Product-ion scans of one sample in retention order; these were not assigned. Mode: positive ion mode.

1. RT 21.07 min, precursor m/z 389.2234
129.0262|1459
136.9327|444
195.1742|452
196.0265|523
245.0739|1023
246.0585|424
263.1042|409
270.2047|1052
287.1238|411
288.2461|404
298.2478|3145
299.2668|767
314.2639|912
315.1562|1322
316.2248|418
331.1508|448
332.2545|7866
333.1694|10000
342.3979|432
343.2809|643
345.2829|406
347.2906|418
353.2675|782
361.1840|650
370.2597|2766
371.2290|5913
372.1778|704
389.2212|3743

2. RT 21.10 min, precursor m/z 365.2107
159.1861|384
161.1004|309
185.0905|320
199.2194|443
201.2247|518
213.1630|677
215.1841|423
225.1448|331
231.1858|296
239.1575|435
241.1455|341
253.1459|889
255.2143|664
269.2852|535
281.1960|590
283.2450|534
295.1861|473
299.2716|471
307.1897|511
308.1604|1586
309.1837|10000
323.2596|408
327.2231|562
329.3047|1282
330.3160|556
337.2390|807
347.2724|5557
348.3038|1547

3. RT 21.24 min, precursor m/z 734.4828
183.9928|10000
259.2752|640
335.3919|789
359.3776|1407
377.2651|3181
466.2832|616
495.4194|1116
543.3345|586
549.5989|5454
593.4924|1030
599.3589|1099
617.6110|594
636.3820|2010
637.4192|3284
654.8804|1008
655.5651|1461
671.4323|663
674.4113|822
678.3673|1273
679.4730|734
681.4747|2930
692.3959|1517
698.5770|790
699.4774|1032
704.5133|1345
716.3026|8540
717.1923|3391
718.0931|1074

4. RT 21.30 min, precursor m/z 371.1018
91.0573|1446
149.0449|375
167.0548|129
266.9980|386
268.9781|836
281.0512|312
285.0091|10000
299.0615|502
315.1135|259
315.1584|2630
339.0386|242
343.2627|202
353.2472|170
355.0694|3920

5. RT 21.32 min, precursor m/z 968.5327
289.1877|542
419.2466|708
475.3511|489
493.2469|1470
546.4807|289
547.2273|254
569.4048|515
573.4349|3345
667.3556|348
703.3783|10000
707.5095|268
708.6221|823
759.4998|1472
777.4933|496
817.4707|2920
820.5419|242
824.5936|298
835.4813|742
853.6091|351
857.4482|4778
883.6608|349
895.4780|291
907.7829|292
912.5630|567
922.6434|572
938.2896|240
950.5125|1356
951.5600|5234

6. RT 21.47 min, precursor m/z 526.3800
104.0704|190
104.1068|4604
105.1101|1287
106.1107|125
124.9999|154
184.0730|10000
185.0767|3359
186.0775|1967
211.0959|887
267.1596|257
270.2786|2085
271.2818|2571
272.2858|396
288.2904|219
289.2938|219
342.3085|151
343.3120|162
344.2074|287
449.3009|103
470.1171|113
507.3651|424
508.3637|892

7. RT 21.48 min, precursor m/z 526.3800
184.0295|2234
185.0132|781
186.0195|176
270.2704|610
271.2570|742
506.4299|210
507.4065|10000
508.3763|4475
509.4725|147

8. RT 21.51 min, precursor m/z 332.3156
91.0542|1171
104.0704|138
106.0862|88
118.0861|840
122.0809|3604
240.2682|1759
270.2787|306
271.2820|150
284.2944|8232
313.3289|191
314.3051|670
332.3129|10000

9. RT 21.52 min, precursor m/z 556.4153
104.0704|382
115.0751|399
155.1061|113
169.0856|238
181.0856|207
183.1013|136
197.0805|934
213.1113|122
241.1064|432
270.2785|10000
286.2733|187
295.1900|143
296.1930|166
297.1692|2893
304.2841|169
374.2161|364
556.4148|2295

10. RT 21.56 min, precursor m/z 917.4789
657.5578|800
847.4175|10000
873.5963|1159
899.0462|603
899.6542|1930
900.6036|535

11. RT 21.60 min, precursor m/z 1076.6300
265.1875|438
266.1705|374
549.4273|911
550.3259|2119
551.3303|1008
553.3066|115
556.3827|117
611.8701|187
743.5490|214
795.6021|135
833.5259|920
834.4796|5210
835.4788|10000
836.3962|208
1040.7570|242
1041.6354|216
1058.0553|138
1058.7046|433
1059.7170|958
1061.5500|123

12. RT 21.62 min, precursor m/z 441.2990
109.0719|723
139.0128|652
149.0885|846
151.0953|615
167.0979|563
175.0302|709
195.1034|2805
231.0976|6895
273.0610|1570
288.2695|953
301.1721|460
311.1560|615
315.1643|1660
329.1677|5850
339.2273|879
357.2131|992
367.2328|1456
368.2332|10000
380.2880|911
383.3110|432
384.2641|669
385.2217|5957
395.2921|562
405.4076|345
413.2231|786
422.2942|583
423.3084|2793
424.2871|1781

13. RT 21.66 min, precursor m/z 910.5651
282.9894|1542
284.1164|380
303.1652|366
342.2665|410
353.3772|373
509.1859|3669
527.3903|331
543.3976|322
601.2587|318
628.5648|640
649.5854|2131
650.6057|10000
651.5956|373
668.7175|407
707.4281|749
725.3945|4995
763.4991|898
781.3923|7231
786.6640|403
819.4548|2225
837.5366|3342
851.6648|534
866.6209|514
867.8476|498
875.5410|1488
880.6216|331
892.5820|4282
893.5874|967

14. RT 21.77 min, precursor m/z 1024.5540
289.2610|1703
325.1807|255
327.2592|296
419.3806|216
457.2861|556
475.2659|1969
493.3466|786
569.3153|364
573.3532|1792
609.3264|612
719.4445|408
741.4115|6128
759.4055|10000
760.4463|352
764.7070|246
777.5602|296
797.4302|300
817.4605|785
857.4998|1884
873.5024|1443
891.5463|2000
909.5898|255
939.3974|430
968.4239|498
989.0512|1669
989.6963|8467
1006.6659|1499
1007.7723|495

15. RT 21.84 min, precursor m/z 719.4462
267.0761|203
366.2149|295
368.1467|320
432.1927|180
460.1782|196
478.1436|528
488.2208|2046
516.2314|1277
526.2534|149
534.1824|1923
544.2886|10000
544.9094|428
572.2958|276
582.3488|228
590.2696|378
600.3575|1989
638.4225|294
656.4101|900
719.4511|107

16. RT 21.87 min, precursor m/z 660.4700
133.0853|229
159.0791|222
184.0730|10000
219.1738|237
220.1750|137
233.1513|150
251.1271|2771
252.1306|2905
253.1329|1024
307.1895|1825
308.1929|2566
309.1960|1418
316.2308|149
351.2049|623
352.2075|629
363.2520|169
364.2546|335
365.2580|252
399.1801|303
400.1820|827
401.1850|800
417.1888|162
418.1923|464
419.1945|345
456.2459|349
457.2478|495
512.3116|161
513.3088|654

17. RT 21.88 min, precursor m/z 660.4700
184.0410|607
418.3707|114
419.2982|106
431.1875|207
473.3293|239
474.2701|964
475.3351|1263
511.3549|176
512.3463|404
513.3257|952
519.4236|126
529.4116|746
530.3664|4841
531.3453|10000
532.3094|100
537.2263|704
569.4875|542
585.8108|232
586.5821|794
587.4169|2474
614.4117|252
617.4904|102
625.3499|652
629.6201|120
630.4506|499
642.4413|771
643.5341|1021
651.6235|107

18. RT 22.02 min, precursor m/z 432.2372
98.9843|335
143.0699|402
147.0803|1840
171.1379|4467
172.1411|3409
233.1508|1869
245.1503|3444
246.1548|750
273.2213|2360
279.1567|443
279.1927|1571
299.2001|921
303.2291|777
312.2970|387
315.2289|10000
316.2324|4187
329.2443|2871
330.2472|1492
331.2233|529
341.2836|780
349.2693|1169
361.2354|3294
362.2372|876
375.2026|332
376.2126|470
385.3076|1501
386.3082|590
414.0807|707

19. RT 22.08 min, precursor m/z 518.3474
262.1925|1582
264.2570|1514
355.3327|538
377.3333|664
389.1505|2058
399.2879|1053
429.4299|803
435.3728|764
436.5229|576
443.3170|793
444.2964|878
445.2175|3445
447.2894|837
458.4007|684
459.3417|1131
461.3487|1964
462.2957|5791
472.3337|2664
475.2845|548
476.2950|544
482.2867|1173
483.3281|3984
486.3985|598
499.3982|1951
500.3906|10000
501.3349|6748
507.8795|705
510.0425|808

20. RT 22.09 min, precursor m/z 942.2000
276.0819|123
340.0389|1247
341.0640|287
342.0277|648
538.3046|170
540.2982|234
548.1937|153
566.1567|7339
567.1522|3105
568.1431|10000
584.1981|861
585.2486|249
586.1718|1587
628.1974|108
681.5948|461
682.5616|305
907.4673|108
923.7206|223
925.0229|1913
925.6394|106

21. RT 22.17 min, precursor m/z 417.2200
119.0391|315
120.0560|214
121.0735|279
129.0368|2152
129.9760|213
157.0825|126
165.0240|129
233.1350|148
279.0687|111
297.1260|764
305.0934|316
311.1252|762
323.1270|412
337.1609|106
343.1448|270
347.1507|715
349.1736|116
361.1397|10000
361.7424|497
375.1900|621
389.2416|8564
398.3453|133
399.2412|2153

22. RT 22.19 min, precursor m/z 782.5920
184.0534|3689
282.3306|1398
315.1913|2079
407.2596|901
408.4167|1214
445.2790|3770
509.5509|2097
523.5292|1602
529.4502|1165
537.4954|1263
597.6295|1752
599.5071|1326
605.5455|992
626.6661|917
628.4858|1780
641.4778|2573
642.4564|1470
653.4205|970
695.4332|2063
723.5046|6470
724.5825|921
726.5670|3169
739.3652|1154
746.5016|1851
747.4862|4441
748.1635|1058
764.4987|10000
765.5768|4978

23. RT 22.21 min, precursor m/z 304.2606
109.0207|359
118.1335|483
122.0533|10000
123.1026|717
180.2240|606
192.2175|455
193.1005|339
196.2286|364
207.2592|474
212.2631|412
219.1833|881
226.2116|784
233.2390|1007
234.1881|553
247.1989|1132
248.1915|1969
249.0752|326
256.2627|8765
257.3011|1143
258.2203|4558
260.2574|526
262.1561|567
269.2962|480
276.2545|389
285.2204|3403
286.2001|8574
287.1378|8350
304.2603|3672

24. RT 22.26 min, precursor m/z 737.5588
184.0731|1547
263.2505|4966
341.2175|691
453.0968|1721
471.1174|1622
475.3220|742
477.4409|1008
495.5029|1675
552.5086|1888
561.3540|893
562.3043|2537
570.3376|745
596.7007|786
639.5388|4421
667.2637|953
675.4868|754
677.4100|1475
678.5408|1013
681.4747|2017
691.3364|1613
693.4835|995
699.5425|666
701.3975|1864
702.4667|1808
707.4787|2551
719.4364|10000
720.5093|3967
728.7258|1021

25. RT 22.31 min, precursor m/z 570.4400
184.0620|457
256.2786|432
270.2477|3610
282.1523|507
283.1667|1033
286.2845|574
288.2699|660
304.2535|4444
311.1687|10000
316.3054|938
326.3020|424
330.3148|1298
332.2725|649
354.2608|461
358.2063|467
359.1877|1179
360.2602|8656
361.2679|4316
372.3276|828
388.2152|7072
444.3347|475
514.4156|590
522.4922|510
526.4407|2591
535.2357|449
552.4169|7851
553.4138|3343
561.9329|791

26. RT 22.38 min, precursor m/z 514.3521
150.0536|674
157.0954|668
165.0912|789
172.7914|644
177.0637|677
213.2637|668
246.9417|703
270.2078|951
270.2786|10000
271.2822|1809
288.2899|1355
311.1242|1105
329.1361|2603
367.1886|1542
385.1985|3533
441.2635|1599
443.3516|806

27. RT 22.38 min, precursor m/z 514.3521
227.1946|136
244.2592|116
255.1834|170
270.2265|2654
271.2918|590
288.3352|742
304.2607|171
329.1432|154
385.2122|546
399.3113|399
400.3887|119
415.0379|132
427.1291|132
441.2610|10000
443.3651|704
444.3465|270
453.4036|105
457.3398|112
458.3411|468
468.4394|204
469.3509|259
479.3321|162
495.4947|574
496.5984|1929
497.3544|4241
505.2934|306
505.9854|255

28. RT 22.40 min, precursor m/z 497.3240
184.0535|418
270.2646|223
288.3137|323
289.3279|175
310.9972|204
341.2739|242
342.2765|1171
367.2249|504
371.3339|129
381.1725|414
385.2609|174
395.2875|244
397.2910|201
413.2212|118
423.2592|172
437.3921|121
441.2023|8818
442.2415|751
451.2864|724
453.4100|296
455.3752|145
459.2658|442
461.2441|854
462.3271|121
465.3410|143
469.3082|206
479.3479|10000
480.3307|1370

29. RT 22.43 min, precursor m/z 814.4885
184.0361|356
265.1995|132
289.1204|378
451.3438|157
475.2966|195
493.3264|426
547.3398|145
548.3296|161
549.3435|7861
573.3094|1138
625.3094|237
627.5183|302
628.5805|505
629.5787|7681
630.4066|259
673.5872|413
681.5086|200
699.3181|698
705.4318|149
716.5842|141
741.4233|157
753.6633|215
754.5937|660
778.5876|342
779.5759|220
795.7247|305
796.5817|2612
797.5372|10000

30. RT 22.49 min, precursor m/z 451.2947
245.1509|287
281.1278|541
315.2291|2842
327.2289|121
333.2402|184
339.1953|294
345.2399|1743
351.2057|2260
363.2061|126
381.2164|1241
385.3076|273
395.2586|381
397.3075|497
415.3176|10000
421.2842|258
433.2827|144
451.2885|2529

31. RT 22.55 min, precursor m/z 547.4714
121.0346|1159
123.0412|629
135.0608|1975
137.0869|586
149.0467|846
177.1238|790
191.1833|695
209.1280|2104
219.1600|2228
237.1680|6519
247.2549|781
249.1279|825
250.1277|862
263.1639|649
265.2195|5146
293.2032|1384
311.2428|851
319.2417|707
321.2622|903
473.4944|1813
477.3213|950
491.2737|2062
511.4135|670
512.4355|558
529.4058|5791
530.3710|8877
530.9763|603
547.4665|10000

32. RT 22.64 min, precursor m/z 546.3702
177.0546|1119
184.0998|119
210.1930|112
227.1827|113
249.0358|975
270.2628|106
277.9990|353
313.3282|311
316.3557|111
335.3231|119
403.2195|440
441.3189|119
459.3108|240
471.1655|104
475.4073|107
486.3855|182
487.3275|555
490.2631|365
509.2806|100
510.4260|314
511.3866|488
518.4003|201
527.6499|302
528.4333|2067
529.3702|10000
537.9221|138

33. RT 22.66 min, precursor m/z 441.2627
195.1443|135
270.2187|185
271.1536|129
273.0552|105
287.1265|135
288.2422|441
289.2400|125
307.1087|105
311.0881|218
315.1360|752
327.1624|279
329.1167|1060
335.2523|205
339.2046|333
357.2208|198
367.1642|598
371.1962|139
383.2590|133
384.3409|131
385.1950|10000
386.2811|109
395.3610|226
405.3030|185
413.3379|334
422.4161|217
423.2711|2292
424.2175|290

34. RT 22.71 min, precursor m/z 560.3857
129.0606|347
235.1478|378
243.1392|996
288.2833|341
291.1608|518
298.2713|357
319.2208|345
343.2428|1942
397.2994|417
417.2512|1115
419.3097|659
445.3015|900
446.3094|609
459.3206|594
487.3649|370
489.4306|695
490.5018|739
500.3877|398
501.3263|338
504.3053|1104
513.6249|374
514.4149|417
515.4417|334
524.3734|460
525.3967|1047
532.3867|421
542.3494|5093
543.3707|10000

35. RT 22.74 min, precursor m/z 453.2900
280.2996|308
281.1274|162
283.1244|499
298.3084|143
315.2286|1407
316.2320|521
327.0775|403
345.2398|629
346.2429|301
350.2206|152
351.2045|654
352.2087|1910
353.2022|3645
367.2620|199
369.1246|1036
381.2161|308
382.2190|1312
383.2131|2323
397.3068|547
398.3082|152
411.1709|206
415.3171|6094
416.3206|3608
417.3242|773
422.2863|220
423.2805|451
435.2796|253
453.2909|10000

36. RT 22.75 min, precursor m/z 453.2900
298.3020|262
299.3354|186
341.2332|481
351.2100|623
352.2284|1439
353.2043|2673
367.2473|1226
369.2849|213
379.2271|436
381.2166|696
382.2240|2576
383.2206|5566
384.1799|306
396.2456|713
397.2555|2253
406.4249|215
407.3345|220
409.3341|177
411.1980|2314
415.3311|10000
416.3333|4797
417.3344|1515
422.2664|378
423.2882|1431
425.3775|224
434.3136|3086
435.3118|4973
436.3232|756

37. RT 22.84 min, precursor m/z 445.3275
221.1206|241
222.1337|116
270.2531|152
288.2716|607
289.2391|201
315.1881|106
316.3659|143
333.0310|229
345.2358|10000
346.1559|318
385.2976|128
388.3146|135
389.2261|2952
409.2797|124
415.3185|1185
426.4103|152
427.3022|2334
428.9702|905

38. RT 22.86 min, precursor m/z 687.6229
184.0020|2484
184.9659|793
273.2865|1066
279.1453|809
284.2472|784
302.2589|5346
341.1698|809
351.1858|879
419.2253|600
427.1210|822
432.2183|723
445.1623|1685
446.2272|2793
502.2928|683
556.5350|2775
589.5468|1053
625.0563|625
627.6329|814
628.4501|631
631.4443|3607
641.5234|1822
643.4919|840
651.4629|1588
652.3467|915
657.5100|1608
669.5176|10000
670.4402|5978
672.0903|791

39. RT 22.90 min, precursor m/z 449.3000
133.0291|1006
139.0428|369
177.1447|539
233.2008|298
239.1310|3606
245.1636|313
294.2796|600
299.2303|1300
337.1516|562
343.3049|1292
351.3310|320
361.3154|298
365.1913|459
375.2629|465
379.1918|1326
392.2594|1037
393.2281|10000
394.2578|449
403.3674|359
405.4440|698
407.2636|894
413.3418|2778
419.2617|1951
421.3270|1508
430.3549|407
431.3535|4072
432.3274|2610
434.3732|323

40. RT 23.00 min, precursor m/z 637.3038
184.0228|261
259.1281|106
341.3539|140
355.8399|188
377.7088|134
385.3383|104
399.7562|111
494.4021|103
502.8966|648
525.2094|256
581.2572|10000
582.2677|1176
584.8962|140
607.1172|698
618.4622|137
619.4691|415
620.3774|234
629.0324|2983

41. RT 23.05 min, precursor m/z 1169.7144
302.2756|482
518.5830|825
519.5574|188
536.5845|2489
537.4355|137
554.4971|523
595.3326|140
658.2698|131
687.5892|105
697.6029|172
698.6558|3250
699.3893|315
716.5473|1334
754.6847|138
860.6681|2275
878.8040|820
989.6546|241
1002.6228|142
1007.8486|325
1028.8494|144
1048.8561|138
1077.9596|163
1107.2966|175
1113.6790|140
1131.9280|162
1151.7472|10000
1152.5116|136
1153.4495|143

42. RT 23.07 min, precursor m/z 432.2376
143.0863|501
171.0841|4512
172.0602|2988
243.0840|432
273.2430|420
281.1395|638
312.2127|400
315.2595|518
317.2090|1011
320.8960|1846
322.8526|1146
329.2885|399
341.9784|2382
342.9907|3562
343.9998|10000
345.0722|910
361.2272|1285
362.0481|863
375.2240|1725
376.1845|2969
385.3037|1042
386.3750|2114
397.3310|448
404.2941|452
413.3289|1273
414.3043|6445
415.2261|7725
416.1101|418

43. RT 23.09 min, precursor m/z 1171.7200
284.3286|1442
302.3533|2939
303.3779|624
339.3412|699
385.3948|674
518.5825|1637
537.6306|684
538.6496|1005
610.7540|614
698.8369|714
700.7271|2900
717.6546|806
718.6711|1012
838.4869|493
847.6400|490
861.5958|1272
862.7043|1667
874.0978|482
929.7338|782
991.6896|643
1066.0330|585
1086.5922|895
1125.8423|891
1127.6975|517
1136.5007|1144
1153.0403|1520
1153.7917|10000
1155.7933|466

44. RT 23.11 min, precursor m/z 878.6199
184.1554|150
283.0249|1482
286.9178|272
416.0488|159
518.5427|213
536.5076|2306
554.5720|409
597.3599|709
618.5742|267
619.4651|8701
620.4577|510
625.3276|207
637.6249|307
658.2719|153
693.5847|400
737.5477|276
755.6274|232
791.4467|244
792.5259|206
793.5029|159
818.8289|189
819.6474|391
842.6348|360
843.5811|196
844.6362|223
860.6218|10000
861.5315|865
862.8642|178

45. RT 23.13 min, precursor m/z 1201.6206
1119.6461|10000
1120.6937|8789
1131.6555|5036
1132.6635|1523
1156.6210|667
1158.8624|575
1166.6132|501
1183.1765|688
1183.8234|1189

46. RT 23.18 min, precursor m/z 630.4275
155.0367|626
172.1059|3247
341.2869|175
342.2786|125
347.1720|1003
403.2433|5107
459.2881|10000
459.9055|429
557.3547|543
574.3907|849
595.3846|148
612.4418|215
613.4527|3960

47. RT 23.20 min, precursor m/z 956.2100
339.9502|595
341.0573|300
342.0181|374
552.3344|106
580.1715|5918
581.1796|2477
582.1739|10000
583.1207|259
598.3489|882
599.2194|388
600.1573|1158
695.6123|386
696.4944|492
937.8337|201
939.1377|2008

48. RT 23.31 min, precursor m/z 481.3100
233.1624|189
340.2841|206
341.2915|110
363.2901|152
369.3030|344
381.2114|10000
382.1927|196
383.3138|235
397.2146|102
407.3603|359
411.3307|131
421.4075|151
425.2576|3667
435.4446|293
443.3561|159
445.3322|2065
446.3897|117
451.2852|1393
453.4052|213
462.4146|178
463.3242|2805
464.4441|295
472.1512|109

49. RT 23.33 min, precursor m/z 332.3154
86.0963|453
118.1469|271
121.1253|258
122.0446|9194
165.1368|221
177.0867|304
178.1492|264
219.2591|581
220.2070|316
261.2069|349
262.2780|740
269.2121|199
271.2448|266
275.1896|356
276.1556|1082
277.2092|500
284.2856|7056
285.2083|406
286.2661|557
289.3511|372
290.2234|712
296.3388|723
297.2672|607
299.3440|744
300.2534|1698
304.2174|425
314.2549|10000
315.2004|3262

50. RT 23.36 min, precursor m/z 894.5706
487.2266|221
527.3157|286
543.2980|470
597.2401|905
599.3747|251
635.2904|410
653.2515|4460
691.3610|1272
709.3338|10000
747.4355|2422
764.0965|208
765.3842|7480
766.0518|253
803.5242|742
821.3912|563
859.5532|559
876.5693|227

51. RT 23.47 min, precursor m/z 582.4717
267.2090|96
270.2827|237
288.3319|110
295.1416|7974
296.2350|496
298.3198|196
316.3857|109
324.1921|358
340.1515|97
354.2730|631
356.2889|277
368.2346|120
372.2090|7324
373.2248|398
397.3624|263
477.4525|100
520.2858|96
522.3824|135
525.3634|111
526.3407|821
527.2690|324
534.4655|515
538.4589|588
539.3606|119
546.1898|156
564.4212|2488
565.4312|738
582.4800|10000

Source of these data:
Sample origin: Homo sapiens
Acquired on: LTQ Orbitrap Velos
Preparation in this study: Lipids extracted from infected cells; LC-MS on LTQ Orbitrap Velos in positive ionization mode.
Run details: method: lipidomics, positive ionization, LTQ Orbitrap Velos; treatment: icSARS-CoV infection; time: 60 h post-infection; dose: MOI 5; strain: 2B4; material: cells
Project: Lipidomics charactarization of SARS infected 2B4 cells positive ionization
